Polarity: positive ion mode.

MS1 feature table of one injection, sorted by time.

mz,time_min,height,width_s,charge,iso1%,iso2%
177.128,7.15,4.0e1,5,-,-,-
167.142,7.15,1.8e1,3,-,-,-
114.074,7.15,5.1e0,4,-,-,-
557.167,7.16,2.9e1,3,-,-,-
117.957,7.17,1.3e1,5,-,-,-
100.508,7.18,1.2e1,2,-,-,-
257.192,7.19,1.8e1,4,-,-,-
114.971,7.19,9.8e0,7,-,-,-
366.154,7.19,8.1e0,4,-,-,-
497.137,7.20,3.3e1,4,-,-,-
169.980,7.22,1.6e1,5,-,-,-
241.881,7.22,1.1e1,3,-,-,-
171.998,7.23,1.4e1,7,-,-,-
111.983,7.24,2.6e1,4,-,-,-
159.965,7.24,1.4e1,15,-,-,-
111.517,7.25,8.4e0,4,-,-,-
114.074,7.27,7.1e0,6,-,-,-
102.019,7.28,9.1e0,7,-,-,-
154.980,7.29,1.2e1,6,-,-,-
117.957,7.29,1.1e1,4,-,-,-
160.969,7.29,5.1e0,3,-,-,-
111.986,7.30,1.8e1,11,-,-,-
141.961,7.31,4.5e1,10,-,-,-
113.017,7.31,8.1e0,4,-,-,-
131.962,7.31,6.2e0,4,-,-,-
199.995,7.31,7.6e0,5,-,-,-
100.012,7.33,6.1e0,3,-,-,-
258.889,7.34,1.1e1,9,-,-,-
110.019,7.35,2.4e1,9,-,-,-
111.983,7.35,2.0e1,12,-,-,-
112.019,7.36,3.4e1,5,-,-,-
226.184,7.37,2.8e1,3,-,-,-
143.966,7.37,1.1e1,5,-,-,-
239.893,7.37,5.1e0,3,-,-,-
137.965,7.37,8.1e0,3,-,-,-
187.968,7.37,5.8e0,3,-,-,-
396.224,7.39,1.6e1,4,-,-,-
115.966,7.39,1.5e1,4,-,-,-
433.119,7.39,1.1e1,3,-,-,-
165.979,7.39,7.1e0,2,-,-,-
111.523,7.40,1.1e1,2,-,-,-
184.986,7.42,2.0e1,7,-,-,-
127.972,7.42,7.0e0,3,-,-,-
559.288,7.42,5.1e0,5,-,-,-
112.960,7.42,1.2e1,4,-,-,-
158.003,7.43,1.9e1,17,-,-,-
100.509,7.44,2.0e1,26,-,-,-
214.181,7.44,5.1e0,3,-,-,-
154.995,7.45,1.7e1,7,-,-,-
143.043,7.45,5.1e0,3,-,-,-
171.994,7.48,2.0e1,4,-,-,-
111.518,7.48,1.4e1,10,-,-,-
102.010,7.48,7.1e0,7,-,-,-
110.523,7.48,5.1e0,9,-,-,-
147.118,7.49,4.0e1,3,-,-,-
145.936,7.49,1.6e1,5,-,-,-
211.140,7.49,1.5e1,4,-,-,-
123.115,7.49,8.1e0,6,-,-,-
140.997,7.49,6.8e0,4,-,-,-
238.065,7.50,2.8e1,6,-,-,-
115.968,7.51,1.8e1,9,-,-,-
110.018,7.52,2.5e1,6,-,-,-
139.981,7.52,1.1e1,5,-,-,-
141.961,7.53,3.2e1,7,-,-,-
158.007,7.53,1.8e1,3,-,-,-
193.127,7.53,1.2e1,5,-,-,-
685.444,7.55,3.6e1,3,-,-,-
768.314,7.55,1.2e1,3,-,-,-
130.011,7.55,1.0e1,5,-,-,-
711.432,7.55,9.1e0,4,-,-,-
720.399,7.56,2.3e1,3,-,-,-
151.116,7.56,2.3e1,3,-,-,-
133.103,7.56,2.1e1,3,-,-,-
1099.543,7.56,1.1e1,4,-,-,-
425.185,7.56,1.0e1,5,-,-,-
130.005,7.56,9.1e0,7,-,-,-
205.604,7.56,5.1e0,5,-,-,-
362.290,7.57,4.1e1,7,-,-,-
612.301,7.57,3.9e1,3,-,-,-
171.107,7.57,2.2e1,3,-,-,-
111.988,7.58,1.6e1,5,-,-,-
211.134,7.58,9.5e0,3,-,-,-
880.289,7.58,9.1e0,6,-,-,-
139.991,7.58,1.0e1,7,-,-,-
145.930,7.58,6.4e0,7,-,-,-
111.981,7.60,1.6e1,4,-,-,-
367.148,7.61,2.2e1,3,-,-,-
284.965,7.61,5.1e0,3,-,-,-
159.967,7.62,2.1e1,4,-,-,-
296.236,7.63,4.2e1,3,-,-,-
158.004,7.63,1.4e1,5,-,-,-
149.035,7.63,4.3e0,4,-,-,-
111.084,7.64,7.5e0,3,-,-,-
720.373,7.64,7.1e0,4,-,-,-
480.236,7.65,2.8e1,3,-,-,-
133.103,7.66,4.0e1,3,-,-,-
137.132,7.66,3.8e1,5,-,-,-
119.088,7.66,3.5e1,6,-,-,-
268.081,7.66,2.8e1,6,-,-,-
105.073,7.66,2.0e1,3,-,-,-
121.105,7.66,2.0e1,7,-,-,-
597.322,7.66,1.1e1,5,-,-,-
112.958,7.66,9.7e0,4,-,-,-
102.016,7.66,4.1e0,2,-,-,-
109.102,7.67,1.3e1,5,-,-,-
273.074,7.68,3.0e1,7,-,-,-
749.309,7.68,2.4e1,5,-,-,-
158.009,7.68,1.4e1,7,-,-,-
149.025,7.68,5.1e0,5,-,-,-
496.221,7.69,1.4e1,4,-,-,-
113.019,7.69,5.1e0,4,-,-,-
156.971,7.69,1.5e1,17,-,-,-
145.933,7.70,1.2e1,3,-,-,-
133.107,7.71,2.3e1,3,-,-,-
111.987,7.72,1.6e1,11,-,-,-
182.986,7.73,1.0e1,5,-,-,-
159.972,7.74,1.5e1,5,-,-,-
109.105,7.74,4.1e0,4,-,-,-
140.998,7.75,1.2e1,5,-,-,-
277.085,7.75,8.3e0,3,-,-,-
158.005,7.75,2.0e1,4,-,-,-
100.513,7.77,1.8e1,3,-,-,-
111.520,7.77,1.1e1,12,-,-,-
102.013,7.77,7.1e0,4,-,-,-
115.966,7.78,2.3e1,12,-,-,-
154.986,7.80,1.4e1,4,-,-,-
149.948,7.80,5.1e0,4,-,-,-
171.994,7.80,1.3e1,4,-,-,-
145.941,7.81,1.5e1,5,-,-,-
130.012,7.83,8.1e0,4,-,-,-
169.981,7.84,1.8e1,8,-,-,-
129.958,7.85,6.1e0,7,-,-,-
139.983,7.86,1.3e1,3,-,-,-
112.517,7.86,8.1e0,4,-,-,-
110.522,7.86,4.1e0,5,-,-,-
111.983,7.86,2.4e1,9,-,-,-
159.965,7.86,2.0e1,4,-,-,-
199.987,7.86,6.1e0,5,-,-,-
257.231,7.87,4.6e1,5,-,-,-
505.286,7.87,1.6e1,4,-,-,-
102.129,7.87,6.1e0,5,-,-,-
602.353,7.88,3.0e1,5,-,-,-
681.266,7.88,1.1e1,4,-,-,-
576.211,7.88,7.1e0,6,-,-,-
100.013,7.88,6.1e0,4,-,-,-
171.995,7.89,1.3e1,3,-,-,-
142.970,7.89,9.1e0,4,-,-,-
149.956,7.89,6.3e0,7,-,-,-
141.963,7.90,4.8e1,16,-,-,-
149.951,7.90,7.3e0,6,-,-,-
607.312,7.91,2.9e1,5,1,52,-
283.244,7.91,2.7e1,5,-,-,-
312.127,7.91,1.2e1,3,-,-,-
158.008,7.92,1.7e1,7,-,-,-
682.277,7.93,1.6e1,4,-,-,-
236.943,7.93,1.0e1,5,-,-,-
529.282,7.93,1.0e1,3,-,-,-
128.951,7.94,4.8e1,6,-,-,-
139.988,7.94,1.6e1,6,-,-,-
532.307,7.94,1.4e1,5,-,-,-
110.522,7.94,5.1e0,5,-,-,-
176.975,7.94,4.5e0,4,-,-,-
153.978,7.95,6.1e0,5,-,-,-
204.967,7.95,6.1e0,3,-,-,-
154.992,7.97,1.6e1,4,-,-,-
102.011,7.97,7.1e0,2,-,-,-
199.984,7.97,6.1e0,3,-,-,-
165.984,7.97,5.1e0,3,-,-,-
568.331,7.98,2.5e1,6,-,-,-
117.937,8.00,6.2e0,5,-,-,-
531.292,8.01,3.0e1,6,-,-,-
113.017,8.02,1.1e1,4,-,-,-
184.987,8.02,9.1e0,4,-,-,-
143.041,8.02,5.3e0,7,-,-,-
100.507,8.02,2.1e1,7,-,-,-
100.013,8.03,6.1e0,7,-,-,-
102.018,8.04,9.4e0,5,-,-,-
141.964,8.06,4.1e1,6,-,-,-
165.985,8.06,8.1e0,4,-,-,-
199.163,8.07,4.1e0,3,-,-,-
126.953,8.07,4.1e0,6,-,-,-
101.007,8.08,6.1e0,4,-,-,-
547.284,8.08,9.1e0,5,-,-,-
158.005,8.10,2.3e1,4,-,-,-
171.993,8.10,1.6e1,5,-,-,-
154.991,8.10,1.4e1,5,-,-,-
109.025,8.10,5.1e0,2,-,-,-
141.961,8.12,4.5e1,13,-,-,-
155.973,8.12,5.1e0,5,-,-,-
153.985,8.13,7.4e0,5,-,-,-
101.012,8.13,5.1e0,7,-,-,-
204.962,8.13,4.1e0,3,-,-,-
117.967,8.15,8.3e0,3,-,-,-
145.933,8.16,1.7e1,4,-,-,-
223.995,8.16,8.1e0,4,-,-,-
165.984,8.17,5.1e0,4,-,-,-
102.127,8.17,5.1e0,4,-,-,-
113.018,8.18,8.1e0,7,-,-,-
159.965,8.19,1.7e1,6,-,-,-
101.070,8.19,6.1e0,3,-,-,-
